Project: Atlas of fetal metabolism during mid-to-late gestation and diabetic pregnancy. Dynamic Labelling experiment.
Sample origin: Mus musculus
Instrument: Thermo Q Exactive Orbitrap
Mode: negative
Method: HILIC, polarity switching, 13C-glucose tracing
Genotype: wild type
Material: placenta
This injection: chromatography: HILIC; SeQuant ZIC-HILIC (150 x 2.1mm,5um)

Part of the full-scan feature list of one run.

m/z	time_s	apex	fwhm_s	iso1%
226.108	1247	1.1e4	153	-
412.861	1247	9.0e3	20	-
90.026	1247	8.9e3	23	-
176.940	1250	7.8e4	453	-
136.947	1250	2.4e4	450	-
166.956	1250	1.1e4	49	-
306.080	1250	8.7e3	26	-
116.070	1250	8.7e3	16	-
96.987	1254	1.1e4	72	-
308.057	1254	8.8e3	36	-
314.897	1260	1.2e4	219	-
269.248	1260	1.1e4	114	-
386.181	1260	8.8e3	58	-
569.935	1263	1.6e4	493	-
94.982	1270	1.3e4	23	-
155.958	1273	2.6e4	393	-
414.856	1273	1.8e4	340	-
173.969	1273	1.7e4	360	-
94.995	1273	1.2e4	225	-
174.029	1273	1.0e4	13	-
269.212	1273	9.7e3	52	-
277.183	1273	9.7e3	32	-
215.092	1276	1.5e4	297	-
154.024	1276	9.3e3	32	-
388.029	1280	1.8e4	357	-
248.079	1280	1.1e4	88	-
256.915	1283	1.9e4	426	-
131.070	1283	1.1e4	94	-
97.028	1286	1.0e4	114	-
234.871	1289	1.1e4	29	-
232.948	1293	4.0e4	294	-
276.925	1293	1.8e4	330	-
525.971	1293	1.4e4	370	-
392.875	1296	2.1e4	330	-
214.925	1296	1.9e4	294	-
166.047	1296	1.3e4	68	-
137.023	1296	1.1e4	177	-
118.003	1296	1.1e4	20	-
162.956	1299	4.4e4	222	-
194.963	1299	3.5e4	363	-
448.869	1299	2.3e4	258	-
174.966	1299	1.3e4	219	-
145.039	1299	8.6e3	20	-
292.915	1302	4.5e4	274	-
96.996	1302	2.0e4	370	-
507.961	1302	1.5e4	383	-
352.841	1302	1.2e4	65	-
84.044	1302	8.9e3	49	-
329.923	1306	4.6e4	393	-
408.899	1306	1.9e4	228	-
630.777	1306	1.2e4	30	-
178.902	1306	1.1e4	29	-
158.046	1306	9.1e3	78	-
447.995	1309	3.1e4	320	-
166.046	1309	1.9e4	121	-
355.097	1309	1.6e4	529	-
262.144	1309	1.5e4	320	-
470.851	1309	1.4e4	320	-
330.920	1312	3.2e4	363	-
314.897	1312	1.2e4	26	-
208.097	1316	1.2e4	36	-
274.918	1316	1.1e4	78	-
198.965	1316	1.1e4	68	-
137.059	1316	9.8e3	26	-
178.053	1316	9.7e3	20	-
114.950	1319	1.9e4	242	-
377.141	1319	1.7e4	274	-
366.046	1319	1.6e4	314	-
214.938	1319	1.3e4	101	-
123.044	1319	1.2e4	59	-
229.071	1319	1.0e4	33	-
332.896	1322	2.8e4	420	-
306.080	1322	1.1e4	46	-
154.971	1325	1.0e5	311	-
288.069	1325	3.2e4	294	-
156.907	1325	9.1e3	39	-
240.142	1329	1.8e4	333	-
354.890	1329	1.3e4	248	-
166.047	1329	1.3e4	36	-
84.044	1332	1.0e4	36	-
99.007	1332	1.0e4	49	-
210.112	1332	9.2e3	33	-
94.982	1335	1.3e4	49	-
106.048	1335	1.1e4	88	-
129.066	1335	9.2e3	39	-
94.008	1339	2.4e4	258	-
221.154	1339	1.1e4	85	-
294.923	1342	2.1e4	327	-
469.976	1342	1.9e4	406	-
183.101	1342	1.1e4	190	-
320.894	1342	9.7e3	16	-
142.086	1345	1.2e4	59	-
276.900	1348	5.2e4	499	-
234.956	1348	1.9e4	337	-
139.075	1348	1.2e4	16	-
234.944	1352	6.4e4	473	-
100.003	1355	5.8e4	130	-
316.892	1355	5.1e4	52	-
342.871	1355	2.5e4	519	-
422.856	1355	1.4e4	16	-
382.864	1358	5.0e4	23	-
482.823	1358	3.3e4	26	-
448.835	1358	2.7e4	36	-
343.869	1358	2.1e4	20	-
120.995	1362	5.3e4	33	-
240.949	1362	4.8e4	36	-
300.916	1362	3.3e4	49	-
355.877	1362	3.1e4	16	-
340.908	1362	2.5e4	23	-
366.887	1362	1.7e4	16	-
103.002	1362	1.1e4	101	-
178.902	1362	1.0e4	39	-
266.928	1365	6.5e4	69	-
310.877	1365	4.0e4	39	-
350.869	1365	3.9e4	36	-
406.880	1365	2.5e4	19	-
488.827	1365	2.1e4	39	-
306.921	1368	5.6e4	26	-
372.892	1368	5.2e4	23	-
416.840	1368	3.7e4	26	-
456.833	1368	2.6e4	16	-
412.885	1368	2.5e4	32	-
408.855	1368	2.4e4	19	-
438.863	1368	2.3e4	16	-
176.056	1368	2.1e4	176	-
280.941	1368	2.0e4	36	-
735.866	1368	1.9e4	63	-
346.913	1368	1.9e4	13	-
215.056	1368	1.8e4	241	-
150.029	1371	1.2e5	121	-
152.045	1371	1.1e5	127	-
75.007	1371	8.6e4	147	-
161.045	1371	6.9e4	131	-
135.019	1371	6.0e4	134	-
141.029	1371	5.8e4	131	-
176.045	1371	5.4e4	124	-
153.029	1371	4.9e4	121	-
182.056	1371	3.3e4	117	-
112.003	1371	3.1e4	72	-
127.013	1371	3.1e4	124	-
177.040	1371	3.1e4	117	-
126.018	1371	3.0e4	114	-
124.039	1371	2.9e4	206	-
136.014	1371	2.5e4	85	-
139.013	1371	2.5e4	114	-
72.992	1371	2.5e4	108	-
217.072	1371	2.5e4	124	-
194.056	1371	2.4e4	92	-
189.041	1371	2.2e4	137	-
140.034	1371	2.2e4	144	-
221.067	1371	1.9e4	75	-
163.050	1371	1.9e4	147	-
185.045	1371	1.8e4	98	-
192.040	1371	1.7e4	127	-
155.081	1371	1.4e4	206	-
181.061	1371	1.4e4	202	-
121.064	1371	1.2e4	145	-
108.019	1374	1.7e5	134	-
718.759	1374	1.7e5	13	-
130.040	1374	1.6e5	202	-
95.024	1374	1.6e5	134	-
546.823	1374	1.6e5	16	-
120.055	1374	1.6e5	277	-
110.035	1374	1.5e5	140	-
145.051	1374	1.5e5	216	-
930.687	1374	1.5e5	13	-
150.066	1374	1.5e5	209	-
92.024	1374	1.5e5	124	-
80.964	1374	1.5e5	196	-
99.019	1374	1.4e5	111	-
113.034	1374	1.4e5	124	-
163.061	1374	1.3e5	163	-
119.024	1374	1.3e5	124	-
123.055	1374	1.3e5	209	-
97.039	1374	1.2e5	127	-
164.045	1374	1.2e5	95	-
124.050	1374	1.2e5	153	-
96.008	1374	1.2e5	127	-
118.040	1374	1.2e5	203	-
123.019	1374	1.2e5	137	-
559.812	1374	1.1e5	16	-
175.061	1374	1.1e5	137	-
114.018	1374	1.1e5	124	-
81.044	1374	1.1e5	137	-
149.045	1374	1.0e5	137	-
632.791	1374	1.0e5	16	-
166.060	1374	1.0e5	183	-
127.050	1374	9.8e4	127	-
665.777	1374	9.7e4	13	-
146.035	1374	9.7e4	134	-
133.039	1374	9.4e4	137	-
131.035	1374	9.2e4	222	-
121.050	1374	9.2e4	303	-
138.029	1374	9.0e4	111	-
110.023	1374	9.0e4	147	-
139.050	1374	8.7e4	140	-
162.066	1374	8.6e4	209	-
140.045	1374	8.5e4	134	-
187.061	1374	8.1e4	150	-
160.050	1374	8.1e4	160	-
